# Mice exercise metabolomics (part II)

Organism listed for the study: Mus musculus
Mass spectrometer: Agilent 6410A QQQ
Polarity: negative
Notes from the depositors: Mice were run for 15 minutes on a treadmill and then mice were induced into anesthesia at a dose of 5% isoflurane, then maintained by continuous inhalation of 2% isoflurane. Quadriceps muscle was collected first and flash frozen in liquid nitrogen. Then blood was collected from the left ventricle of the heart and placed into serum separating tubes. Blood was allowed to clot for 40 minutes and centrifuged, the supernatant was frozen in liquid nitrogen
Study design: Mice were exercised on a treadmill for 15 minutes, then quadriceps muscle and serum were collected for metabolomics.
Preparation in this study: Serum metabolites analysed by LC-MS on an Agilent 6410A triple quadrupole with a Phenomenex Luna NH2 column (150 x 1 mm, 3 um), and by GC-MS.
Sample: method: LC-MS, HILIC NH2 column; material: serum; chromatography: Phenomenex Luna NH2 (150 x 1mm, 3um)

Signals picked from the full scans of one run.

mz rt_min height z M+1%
136.892 14.40 1.4e3 - -
257.821 14.40 9.8e2 - -
290.906 14.41 1.0e3 - -
327.016 14.41 9.1e2 - -
292.895 14.43 2.2e3 - -
174.961 14.43 1.1e3 - -
198.955 14.45 7.4e2 - -
310.908 14.46 1.8e3 - -
501.266 14.46 1.0e3 - -
503.278 14.46 1.0e3 1 46
208.076 14.46 8.2e2 - -
176.050 14.48 1.1e3 - -
261.058 14.50 1.4e3 - -
314.912 14.50 1.0e3 - -
193.059 14.50 6.9e2 - -
289.914 14.51 1.1e3 - -
311.911 14.51 1.0e3 - -
433.298 14.51 9.8e2 - -
121.033 14.51 8.9e2 - -
214.915 14.53 1.3e3 - -
173.961 14.53 9.4e2 - -
337.902 14.55 7.0e2 - -
312.910 14.56 2.0e3 - -
272.889 14.56 1.9e3 - -
159.847 14.56 1.3e3 - -
161.845 14.56 1.3e3 - -
170.835 14.56 1.3e3 - -
195.036 14.56 9.9e2 - -
168.838 14.56 7.9e2 - -
209.936 14.58 2.1e3 - -
366.888 14.58 1.3e3 - -
195.909 14.58 7.9e2 - -
332.916 14.58 7.1e2 - -
310.903 14.60 1.8e3 - -
214.920 14.60 1.5e3 - -
274.059 14.60 9.7e2 - -
285.103 14.60 9.2e2 - -
256.241 14.60 9.0e2 - -
297.827 14.61 1.1e3 - -
880.019 14.61 7.0e2 - -
997.012 14.63 1.0e3 - -
1031.977 14.63 7.5e2 - -
129.095 14.63 6.9e2 - -
250.984 14.65 8.6e2 - -
136.894 14.68 1.7e3 - -
461.276 14.68 8.4e2 - -
257.931 14.68 7.6e2 - -
132.878 14.71 7.8e2 - -
449.294 14.71 7.7e2 - -
487.285 14.76 2.2e3 - -
433.297 14.76 1.1e3 - -
172.837 14.76 1.1e3 - -
339.035 14.76 9.5e2 - -
214.917 14.78 1.7e3 - -
289.914 14.78 8.9e2 - -
174.958 14.80 1.4e3 - -
173.961 14.80 1.1e3 - -
311.908 14.80 7.5e2 - -
270.940 14.81 8.8e2 - -
268.904 14.83 1.5e3 - -
297.823 14.83 9.7e2 - -
132.872 14.83 9.6e2 - -
255.826 14.83 9.2e2 - -
121.032 14.83 7.5e2 - -
212.932 14.85 9.7e2 - -
164.838 14.85 9.5e2 - -
274.881 14.85 7.2e2 - -
325.021 14.86 1.7e3 - -
196.905 14.86 1.4e3 - -
198.957 14.86 1.1e3 - -
285.096 14.86 9.6e2 - -
310.904 14.88 1.9e3 - -
489.280 14.88 1.3e3 - -
170.836 14.88 1.0e3 - -
159.847 14.90 1.5e3 - -
256.239 14.90 9.4e2 - -
980.293 14.90 7.2e2 - -
501.270 14.91 8.8e2 - -
311.910 14.91 8.5e2 - -
327.020 14.93 8.8e2 - -
345.093 14.95 8.2e2 - -
488.286 14.95 8.1e2 - -
249.041 14.96 2.2e3 - -
164.839 14.96 1.0e3 - -
250.982 14.96 9.0e2 - -
195.036 14.96 8.0e2 - -
227.204 14.96 7.2e2 - -
274.054 14.98 1.1e3 - -
339.039 14.98 1.0e3 - -
157.127 15.00 2.0e3 - -
330.920 15.00 1.5e3 - -
161.847 15.00 1.4e3 - -
261.060 15.01 1.2e3 - -
314.911 15.03 1.2e3 - -
661.372 15.03 8.1e2 - -
193.060 15.03 7.5e2 - -
488.280 15.06 7.4e2 - -
153.869 15.06 6.9e2 - -
249.038 15.08 2.1e3 - -
806.989 15.08 8.5e2 - -
417.072 15.08 6.9e2 - -
170.839 15.10 9.0e2 - -
129.094 15.10 7.7e2 - -
297.827 15.10 7.4e2 - -
248.051 15.10 6.9e2 - -
983.001 15.11 1.4e3 - -
172.836 15.11 9.6e2 - -
339.033 15.11 9.3e2 - -
219.847 15.11 9.0e2 - -
487.289 15.13 2.1e3 - -
255.824 15.13 1.1e3 - -
257.928 15.15 1.0e3 - -
257.820 15.15 1.0e3 - -
327.018 15.15 8.3e2 - -
132.871 15.15 7.8e2 - -
366.889 15.16 1.4e3 - -
635.358 15.16 1.1e3 1 46
444.242 15.18 6.9e2 - -
143.109 15.20 1.1e3 - -
164.838 15.20 1.1e3 - -
290.911 15.20 9.9e2 - -
198.954 15.20 9.0e2 - -
250.984 15.20 8.2e2 - -
311.914 15.20 8.1e2 - -
352.862 15.20 7.8e2 - -
313.909 15.20 7.3e2 - -
982.997 15.21 1.4e3 - -
880.023 15.23 6.8e2 - -
299.823 15.26 9.3e2 - -
1040.037 15.26 7.4e2 - -
330.925 15.28 1.4e3 - -
285.104 15.28 8.1e2 - -
637.350 15.30 7.1e2 - -
513.296 15.30 6.9e2 - -
366.891 15.31 1.7e3 - -
59.017 15.31 8.6e2 - -
170.836 15.31 7.3e2 - -
306.078 15.33 1.6e3 - -
196.907 15.33 1.4e3 - -
311.908 15.33 1.2e3 - -
250.980 15.33 8.7e2 - -
219.848 15.33 8.0e2 - -
337.901 15.35 8.5e2 - -
195.904 15.35 7.9e2 - -
198.955 15.35 7.1e2 - -
332.921 15.35 7.0e2 - -
248.046 15.36 8.2e2 - -
501.266 15.36 8.2e2 - -
274.054 15.36 7.5e2 - -
115.079 15.38 1.2e3 - -
209.938 15.40 2.2e3 - -
433.296 15.40 1.0e3 - -
268.902 15.41 1.4e3 - -
274.884 15.43 1.1e3 - -
285.101 15.43 8.1e2 - -
292.895 15.45 2.2e3 - -
195.036 15.45 1.1e3 - -
132.871 15.45 7.4e2 - -
470.259 15.45 7.2e2 - -
259.924 15.45 6.9e2 - -
313.916 15.46 7.8e2 - -
214.917 15.48 1.7e3 - -
350.861 15.48 7.7e2 - -
293.893 15.48 6.8e2 - -
461.275 15.50 1.1e3 - -
168.839 15.50 7.3e2 - -
366.893 15.51 1.3e3 - -
352.863 15.51 6.8e2 - -
164.841 15.53 1.2e3 - -
290.910 15.53 1.1e3 - -
299.826 15.53 8.1e2 - -
219.851 15.53 7.8e2 - -
249.037 15.55 2.0e3 - -
431.233 15.55 1.4e3 - -
371.246 15.55 7.2e2 - -
343.220 15.58 1.0e3 - -
488.968 15.58 9.0e2 - -
365.896 15.58 7.4e2 - -
199.173 15.58 6.8e2 - -
285.107 15.60 9.1e2 - -
343.214 15.61 1.2e3 - -
444.243 15.61 6.8e2 - -
214.917 15.63 1.5e3 - -
174.958 15.63 1.2e3 - -
297.827 15.63 1.2e3 - -
164.838 15.63 1.1e3 - -
256.236 15.63 9.8e2 - -
209.067 15.63 8.0e2 - -
193.057 15.63 7.1e2 - -
352.862 15.63 6.8e2 - -
335.906 15.65 1.1e3 - -
273.890 15.65 7.1e2 - -
115.083 15.66 1.4e3 - -
315.185 15.66 1.4e3 - -
438.967 15.66 1.1e3 - -
311.912 15.66 9.8e2 - -
488.279 15.66 8.3e2 - -
330.976 15.66 7.5e2 - -
196.907 15.70 1.7e3 - -
255.827 15.70 1.4e3 - -
